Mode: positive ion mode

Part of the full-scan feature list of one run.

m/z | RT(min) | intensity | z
242.880 | 7.81 | 3.0e0 | -
236.953 | 7.81 | 5.9e0 | -
111.521 | 7.82 | 1.5e1 | -
125.989 | 7.83 | 3.0e0 | -
114.969 | 7.84 | 9.1e0 | -
113.014 | 7.84 | 6.1e0 | -
102.096 | 7.84 | 6.1e0 | -
171.999 | 7.85 | 1.8e1 | -
213.891 | 7.85 | 3.0e0 | -
620.236 | 7.85 | 2.0e0 | -
112.521 | 7.86 | 1.0e1 | -
139.990 | 7.86 | 1.7e1 | -
110.521 | 7.87 | 7.1e0 | -
114.974 | 7.88 | 1.0e1 | -
681.289 | 7.88 | 6.1e0 | -
258.230 | 7.88 | 5.1e0 | -
643.210 | 7.88 | 4.1e0 | -
141.000 | 7.89 | 9.7e0 | -
101.011 | 7.89 | 4.1e0 | -
607.314 | 7.91 | 1.4e1 | -
171.991 | 7.91 | 1.0e1 | -
506.288 | 7.91 | 5.1e0 | -
683.260 | 7.91 | 4.1e0 | -
111.523 | 7.92 | 1.8e1 | -
145.935 | 7.92 | 1.7e1 | -
101.506 | 7.92 | 2.0e0 | -
531.311 | 7.92 | 3.2e1 | -
111.989 | 7.92 | 1.4e1 | -
547.296 | 7.93 | 1.5e1 | -
513.287 | 7.93 | 1.2e1 | -
532.307 | 7.93 | 1.2e1 | -
143.043 | 7.93 | 4.1e0 | -
131.977 | 7.93 | 4.1e0 | -
257.225 | 7.94 | 1.8e1 | -
154.996 | 7.94 | 1.6e1 | -
171.996 | 7.94 | 1.3e1 | -
114.020 | 7.94 | 5.1e0 | -
321.009 | 7.94 | 3.0e0 | -
167.979 | 7.94 | 2.0e0 | -
159.967 | 7.95 | 1.5e1 | -
